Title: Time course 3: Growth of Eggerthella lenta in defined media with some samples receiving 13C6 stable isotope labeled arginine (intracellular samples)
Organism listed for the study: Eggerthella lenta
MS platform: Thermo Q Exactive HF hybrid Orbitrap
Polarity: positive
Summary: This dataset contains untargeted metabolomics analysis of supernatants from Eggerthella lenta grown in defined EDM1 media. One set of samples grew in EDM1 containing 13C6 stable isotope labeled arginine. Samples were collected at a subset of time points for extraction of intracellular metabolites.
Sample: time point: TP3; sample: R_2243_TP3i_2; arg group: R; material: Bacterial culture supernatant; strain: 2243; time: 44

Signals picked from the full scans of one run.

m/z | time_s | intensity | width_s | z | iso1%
214.0303 | 659 | 3.4e5 | 5 | - | -
215.0729 | 659 | 4.1e4 | 5 | - | -
228.2329 | 659 | 3.7e4 | 26 | - | -
97.9689 | 659 | 3.3e5 | 34 | - | -
198.1769 | 659 | 2.4e5 | 19 | - | -
101.0791 | 659 | 1.6e5 | 47 | - | -
119.0856 | 659 | 7.2e4 | 19 | - | -
156.0769 | 659 | 3.9e4 | 19 | - | -
105.0448 | 660 | 2.5e5 | 24 | - | -
584.3572 | 660 | 7.3e4 | 3 | - | -
133.0973 | 660 | 3.8e4 | 19 | - | -
73.0889 | 660 | 4.0e4 | 11 | - | -
74.0601 | 661 | 2.2e5 | 3 | - | -
214.1157 | 661 | 2.0e5 | 4 | - | -
113.9638 | 662 | 2.6e5 | 32 | - | -
70.0652 | 662 | 2.3e5 | 5 | - | -
88.0757 | 662 | 2.2e5 | 7 | - | -
102.1278 | 662 | 1.2e5 | 35 | - | -
78.0422 | 662 | 7.3e4 | 14 | - | -
231.1296 | 662 | 7.2e4 | 5 | - | -
230.8902 | 662 | 4.8e4 | 14 | - | -
116.9719 | 662 | 3.9e4 | 26 | - | -
200.0743 | 663 | 7.2e4 | 13 | - | -
74.0601 | 664 | 2.5e5 | 3 | - | -
229.1999 | 664 | 3.8e4 | 5 | - | -
70.0652 | 665 | 2.5e5 | 9 | - | -
78.0422 | 665 | 7.3e4 | 3 | - | -
195.1227 | 665 | 7.2e4 | 21 | - | -
213.9749 | 666 | 6.7e4 | 21 | - | -
196.1836 | 667 | 7.1e4 | 9 | - | -
196.1867 | 667 | 4.6e4 | 4 | - | -
60.0446 | 667 | 4.8e5 | 11 | - | -
74.0601 | 667 | 2.4e5 | 9 | - | -
214.1230 | 667 | 7.4e4 | 7 | - | -
214.1471 | 668 | 3.9e5 | 24 | 1 | 10
214.0354 | 668 | 2.3e5 | 4 | - | -
114.0663 | 668 | 1.4e5 | 20 | - | -
214.1189 | 668 | 8.7e4 | 9 | - | -
231.1302 | 668 | 7.4e4 | 5 | - | -
106.0496 | 668 | 4.4e4 | 15 | - | -
147.9837 | 668 | 3.8e4 | 11 | - | -
91.0543 | 669 | 6.7e4 | 63 | - | -
214.0294 | 669 | 2.9e5 | 4 | - | -
132.1045 | 669 | 6.7e4 | 26 | - | -
158.0239 | 670 | 1.9e5 | 21 | - | -
214.1122 | 671 | 2.4e5 | 7 | - | -
199.9754 | 671 | 4.0e4 | 14 | - | -
214.0705 | 671 | 4.7e5 | 8 | 1 | 9
196.1520 | 671 | 7.0e4 | 12 | - | -
195.1234 | 671 | 5.0e4 | 16 | - | -
114.0915 | 672 | 4.2e5 | 79 | - | -
113.9638 | 673 | 2.5e5 | 12 | - | -
196.1558 | 673 | 8.3e4 | 11 | - | -
196.1881 | 673 | 5.6e4 | 9 | - | -
143.1181 | 673 | 4.2e4 | 38 | - | -
230.0856 | 673 | 4.0e4 | 11 | - | -
158.0239 | 673 | 1.5e5 | 5 | - | -
198.1814 | 673 | 1.4e5 | 7 | - | -
97.9689 | 674 | 3.3e5 | 9 | - | -
159.0266 | 674 | 5.3e4 | 15 | - | -
81.0335 | 674 | 3.7e4 | 53 | - | -
61.0399 | 674 | 2.5e5 | 25 | - | -
70.0653 | 674 | 2.2e5 | 7 | - | -
107.0704 | 674 | 1.1e5 | 19 | - | -
215.0806 | 674 | 9.7e4 | 7 | - | -
196.2179 | 674 | 3.9e4 | 10 | - | -
90.0551 | 675 | 6.0e5 | 19 | - | -
196.1598 | 677 | 2.8e5 | 42 | - | -
88.0758 | 677 | 2.5e5 | 13 | - | -
104.0707 | 677 | 1.5e5 | 60 | - | -
119.0856 | 677 | 1.0e5 | 7 | - | -
196.1560 | 677 | 8.4e4 | 3 | - | -
215.0773 | 677 | 5.1e4 | 19 | - | -
182.1905 | 677 | 4.7e4 | 28 | - | -
84.9598 | 677 | 3.9e5 | 4 | - | -
86.0601 | 677 | 3.5e5 | 12 | - | -
114.0663 | 677 | 1.5e5 | 20 | - | -
156.1020 | 677 | 4.3e4 | 56 | - | -
118.0884 | 677 | 3.9e4 | 19 | - | -
60.0446 | 678 | 4.8e5 | 10 | - | -
140.9969 | 678 | 8.0e4 | 3 | - | -
606.8724 | 678 | 4.2e4 | 5 | - | -
214.0705 | 679 | 4.9e5 | 6 | - | -
118.0687 | 679 | 4.0e4 | 15 | - | -
227.2197 | 679 | 4.0e4 | 3 | - | -
214.0289 | 679 | 2.9e5 | 3 | - | -
231.1300 | 679 | 8.4e4 | 7 | - | -
158.0242 | 680 | 1.5e5 | 5 | - | -
106.0499 | 680 | 4.0e4 | 11 | - | -
228.2335 | 681 | 3.8e4 | 4 | - | -
120.0809 | 681 | 2.8e5 | 55 | - | -
140.9967 | 681 | 7.5e4 | 5 | - | -
213.9754 | 682 | 6.5e4 | 6 | - | -
214.0570 | 683 | 1.2e5 | 7 | - | -
196.1528 | 684 | 5.6e4 | 7 | - | -
132.0657 | 684 | 5.4e4 | 21 | - | -
60.0446 | 684 | 4.6e5 | 3 | - | -
84.9598 | 684 | 3.9e5 | 13 | - | -
214.9772 | 684 | 1.0e5 | 7 | - | -
213.2077 | 684 | 9.9e4 | 7 | - | -
196.1836 | 684 | 7.9e4 | 16 | - | -
584.8593 | 684 | 5.0e4 | 11 | - | -
195.1228 | 684 | 4.7e4 | 6 | - | -
61.0399 | 685 | 2.3e5 | 11 | - | -
77.0372 | 685 | 6.8e4 | 5 | - | -
214.1124 | 686 | 2.1e5 | 6 | - | -
214.0602 | 686 | 1.3e5 | 13 | - | -
196.1200 | 686 | 7.1e4 | 31 | - | -
213.9673 | 686 | 4.8e4 | 9 | - | -
214.0290 | 686 | 3.1e5 | 9 | - | -
84.0809 | 686 | 1.6e5 | 26 | - | -
197.1682 | 686 | 8.0e4 | 20 | - | -
214.1361 | 686 | 5.1e4 | 9 | - | -
74.0601 | 687 | 3.3e5 | 9 | - | -
113.9638 | 687 | 2.8e5 | 38 | - | -
70.0653 | 687 | 2.4e5 | 8 | - | -
197.1683 | 687 | 7.0e4 | 11 | - | -
214.1485 | 688 | 3.9e5 | 22 | 1 | 12
215.1050 | 688 | 1.2e5 | 8 | - | -
196.2208 | 688 | 7.0e4 | 58 | - | -
158.0364 | 688 | 5.3e4 | 5 | - | -
303.8843 | 688 | 5.2e4 | 27 | - | -
216.0807 | 689 | 1.1e5 | 4 | - | -
214.1087 | 690 | 3.8e5 | 11 | - | -
61.0398 | 690 | 2.7e5 | 9 | - | -
140.9965 | 690 | 7.3e4 | 3 | - | -
213.8672 | 690 | 4.6e4 | 15 | - | -
160.0310 | 690 | 3.9e4 | 45 | - | -
198.1769 | 690 | 2.6e5 | 25 | - | -
214.1192 | 690 | 1.2e5 | 13 | - | -
214.0532 | 690 | 8.9e4 | 3 | - | -
159.0267 | 690 | 6.0e4 | 19 | - | -
196.1870 | 690 | 4.4e4 | 14 | - | -
200.1640 | 690 | 4.0e4 | 27 | - | -
155.0817 | 690 | 3.9e4 | 30 | - | -
215.0806 | 691 | 1.0e5 | 4 | - | -
119.0856 | 692 | 7.2e4 | 16 | - | -
90.0550 | 694 | 5.2e5 | 3 | - | -
74.0601 | 694 | 3.1e5 | 4 | - | -
88.0758 | 694 | 2.6e5 | 21 | - | -
230.0855 | 694 | 4.1e4 | 5 | - | -
137.0711 | 694 | 3.9e4 | 17 | - | -
60.0446 | 695 | 4.6e5 | 11 | - | -
84.9598 | 695 | 3.4e5 | 14 | - | -
214.9720 | 695 | 1.9e5 | 7 | - | -
213.2126 | 695 | 1.8e5 | 7 | - | -
114.0663 | 695 | 1.5e5 | 26 | - | -
215.0774 | 695 | 6.2e4 | 20 | - | -
196.1200 | 695 | 6.1e4 | 19 | - | -
195.1231 | 695 | 5.8e4 | 8 | - | -
220.1704 | 695 | 4.5e4 | 16 | - | -
214.0286 | 696 | 2.4e5 | 3 | - | -
214.0636 | 696 | 1.9e5 | 7 | - | -
216.0734 | 696 | 6.4e4 | 13 | - | -
86.0601 | 697 | 4.3e5 | 18 | - | -
196.1656 | 697 | 3.7e5 | 5 | 1 | 22
196.1615 | 697 | 2.4e5 | 20 | - | -
158.0212 | 697 | 7.6e4 | 5 | - | -
90.0550 | 698 | 5.7e5 | 5 | - | -
213.9739 | 698 | 6.7e4 | 30 | - | -
200.0744 | 698 | 6.6e4 | 17 | - | -
152.1284 | 698 | 3.7e4 | 37 | - | -
119.0856 | 698 | 7.1e4 | 8 | - | -
70.0652 | 699 | 2.0e5 | 3 | - | -
214.2040 | 699 | 6.3e4 | 31 | - | -
218.0843 | 699 | 4.0e4 | 12 | - | -
105.0449 | 700 | 2.7e5 | 40 | - | -
61.0399 | 700 | 2.2e5 | 4 | - | -
214.9779 | 700 | 9.8e4 | 6 | - | -
159.0266 | 700 | 5.8e4 | 9 | - | -
214.1368 | 700 | 5.4e4 | 7 | - | -
213.1240 | 700 | 4.1e4 | 7 | - | -
86.0601 | 701 | 4.5e5 | 10 | 1 | 5
84.0445 | 701 | 1.7e5 | 50 | - | -
216.0808 | 701 | 1.3e5 | 8 | - | -
196.2185 | 701 | 4.5e4 | 5 | - | -
60.0446 | 702 | 5.1e5 | 16 | - | -
74.0601 | 702 | 3.6e5 | 9 | - | -
215.1050 | 702 | 1.4e5 | 5 | - | -
214.1224 | 702 | 1.1e5 | 4 | - | -
198.1958 | 702 | 7.1e4 | 5 | - | -
220.1705 | 702 | 3.9e4 | 6 | - | -
562.8458 | 702 | 3.8e4 | 11 | - | -
61.0399 | 703 | 2.4e5 | 4 | - | -
214.1464 | 704 | 3.9e5 | 6 | - | -
214.0359 | 704 | 1.9e5 | 5 | - | -
540.3315 | 704 | 5.1e4 | 24 | - | -
196.1801 | 704 | 1.5e5 | 12 | - | -
303.8842 | 704 | 4.7e4 | 20 | - | -
200.0749 | 704 | 3.9e4 | 6 | - | -
214.0416 | 705 | 7.0e4 | 15 | - | -
61.0398 | 706 | 2.8e5 | 8 | - | -
101.0791 | 706 | 1.6e5 | 21 | - | -
214.1259 | 706 | 8.4e4 | 9 | - | -
214.0479 | 706 | 8.1e4 | 11 | - | -
606.3706 | 706 | 4.9e4 | 34 | - | -
215.1508 | 706 | 4.8e4 | 11 | - | -
198.1769 | 706 | 2.5e5 | 10 | - | -
214.1156 | 706 | 2.3e5 | 16 | - | -
197.1680 | 706 | 8.5e4 | 10 | - | -
